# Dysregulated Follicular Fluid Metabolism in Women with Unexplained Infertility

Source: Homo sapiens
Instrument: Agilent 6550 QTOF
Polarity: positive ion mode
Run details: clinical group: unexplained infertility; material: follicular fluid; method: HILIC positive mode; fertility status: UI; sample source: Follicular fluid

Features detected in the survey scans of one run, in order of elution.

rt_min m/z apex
17.33 291.1329 6.2e3
17.33 317.1118 5.9e3
17.33 475.2918 4.2e3
17.33 742.6152 4.0e3
17.33 346.1745 4.0e3
17.33 363.1731 3.0e3
17.33 202.1126 2.3e3
17.39 467.4046 5.3e3
17.39 376.1483 3.6e3
17.39 244.1091 2.6e3
17.39 229.0965 2.5e3
17.45 790.6827 6.1e3
17.45 856.7192 6.1e3
17.45 842.7024 5.0e3
17.45 726.6505 4.9e3
17.45 419.0832 4.6e3
17.45 381.2944 4.1e3
17.45 349.1569 3.0e3
17.52 521.4515 6.3e3
17.52 535.4665 5.6e3
17.52 509.4512 5.5e3
17.52 599.4974 4.7e3
17.57 924.7822 4.7e3
17.57 879.7371 4.4e3
17.57 563.4979 4.1e3
17.57 801.1389 2.7e3
17.63 926.7982 5.2e3
17.63 579.5284 5.2e3
17.63 331.2813 3.4e3
17.63 565.5149 2.9e3
17.69 890.8053 5.1e3
17.69 114.0906 5.0e3
17.69 605.5431 2.4e3
17.75 144.9806 2.4e3
17.83 711.0641 2.2e3
17.90 200.0927 2.9e3
17.98 713.0608 2.5e3
17.98 340.3907 1.8e3
18.04 327.1988 2.0e3
18.04 485.3538 1.7e3
18.04 271.0995 1.5e3
18.12 251.1155 3.0e3
18.12 703.5052 1.8e3
18.12 749.5102 1.7e3
18.12 309.2322 1.6e3
18.12 135.0784 1.6e3
18.19 312.3595 1.9e3
18.33 305.3007 2.0e3
18.33 760.5734 1.3e3
18.41 728.5881 1.2e3
18.48 571.9248 1.5e3
18.48 380.2160 1.4e3
18.48 120.0847 1.3e3
18.56 523.5954 1.6e3
18.56 555.8508 1.3e3
18.62 446.0501 1.6e3
18.70 200.2351 3.8e3
18.77 119.0588 2.0e3
18.77 133.0803 1.7e3
18.84 234.0782 1.7e3
18.84 214.1344 1.3e3
18.84 300.2872 1.2e3
18.91 616.4596 1.6e3
18.91 349.2119 1.6e3
18.91 248.0702 1.4e3
18.99 408.3642 1.6e3
18.99 340.1914 1.6e3
18.99 180.1110 1.6e3
19.06 715.0577 2.1e3
19.06 133.0749 1.9e3
19.06 198.1223 1.5e3
19.06 280.1850 1.4e3
19.13 135.0888 1.9e3
19.13 764.5660 1.3e3
19.13 371.2262 1.3e3
19.13 790.5814 1.3e3
19.13 821.7337 1.2e3
19.20 696.4320 1.3e3
19.20 684.5632 1.2e3
19.34 133.0794 2.2e3
19.34 475.2677 1.9e3
19.34 483.4029 1.6e3
19.42 216.1322 1.5e3
19.49 659.5051 1.5e3
19.49 202.1102 1.5e3
19.49 445.2092 1.2e3
19.57 400.3024 1.8e3
19.57 256.2975 1.4e3
19.63 203.1810 1.5e3
19.71 388.1454 1.8e3
19.71 527.4280 1.6e3
19.71 247.1642 1.3e3
19.71 821.7343 1.3e3
19.78 129.0356 1.6e3
19.86 303.1347 1.4e3
19.86 265.1744 1.2e3
19.92 229.0961 1.6e3
19.92 101.0703 1.5e3
20.00 401.1819 1.6e3
20.00 303.3052 1.5e3
20.00 300.2873 1.3e3
20.06 123.0907 2.0e3
20.06 571.4533 1.8e3
20.06 840.5603 1.5e3
20.06 180.1109 1.5e3
20.06 271.0994 1.5e3
20.06 408.3644 1.4e3
20.14 393.2831 2.3e3
20.14 597.5914 1.9e3
20.21 349.1584 1.8e3
20.28 125.0916 2.0e3
20.35 434.7766 1.9e3
20.43 295.2467 1.9e3
20.43 659.5047 1.8e3
20.43 747.5271 1.7e3
20.49 136.1105 2.7e3
20.49 317.2122 2.1e3
20.49 226.2145 1.6e3
20.49 112.0488 1.6e3
20.49 180.0791 1.6e3
20.49 280.1842 1.4e3
20.49 459.2453 1.4e3
20.57 736.5359 1.8e3
20.57 214.1348 1.7e3
20.57 746.5537 1.5e3
20.63 483.3689 1.6e3
20.63 244.1141 1.5e3
20.63 151.0942 1.5e3
20.63 625.6204 1.4e3
20.63 228.2302 1.4e3
20.63 444.0529 1.3e3
20.71 137.0080 2.4e3
20.71 110.0593 2.0e3
20.71 659.9783 1.4e3
20.77 207.1225 1.9e3
20.77 489.3565 1.8e3
20.77 725.5142 1.7e3
20.85 268.2620 1.6e3
20.85 214.0924 1.6e3
20.85 321.3126 1.6e3
20.85 169.0956 1.6e3
20.85 202.1117 1.5e3
20.85 565.2953 1.5e3
20.85 273.0881 1.5e3
20.85 427.3013 1.4e3
20.85 340.1907 1.4e3
20.85 388.1451 1.3e3
20.91 629.5486 1.9e3
20.91 806.7148 1.8e3
20.91 113.0039 1.7e3
20.91 122.0710 1.7e3
20.91 637.9646 1.5e3
20.91 141.1199 1.5e3
20.91 216.1322 1.5e3
20.91 307.1298 1.5e3
20.91 248.0706 1.4e3
20.91 825.7654 1.4e3
21.00 834.7463 2.0e3
21.00 782.7141 1.9e3
21.00 316.2820 1.6e3
21.00 336.3211 1.5e3
21.06 859.2543 4.6e3
21.06 753.5127 2.0e3
21.13 607.2595 2.8e3
21.13 572.4821 2.2e3
21.13 145.1320 2.2e3
21.13 732.5402 1.9e3
21.19 688.5157 2.2e3
21.19 776.5665 2.0e3
21.19 527.3981 2.0e3
21.19 545.4556 2.0e3
21.19 792.6964 1.9e3
21.19 728.5906 1.7e3
21.19 809.7330 1.6e3
21.27 104.9989 2.2e3
21.27 523.4676 1.8e3
21.27 795.7187 1.7e3
21.27 897.7635 1.6e3
21.27 797.7343 1.6e3
21.27 659.5054 1.5e3
21.27 319.1308 1.4e3
21.33 380.3340 2.7e3
21.33 445.2846 2.1e3
21.33 550.6230 1.7e3
21.33 738.6523 1.7e3
21.33 413.3220 1.7e3
21.33 349.2124 1.7e3
21.33 756.6271 1.6e3
21.40 601.5159 1.9e3
21.40 115.0860 1.7e3
21.40 423.2694 1.5e3
21.40 267.1340 1.5e3
21.45 407.2277 1.8e3
21.45 780.6993 1.7e3
21.45 573.4633 1.7e3
21.54 202.2253 6.0e3
21.54 414.4022 2.3e3
21.60 387.1331 3.0e3
21.60 202.1107 2.2e3
21.60 821.7339 1.7e3
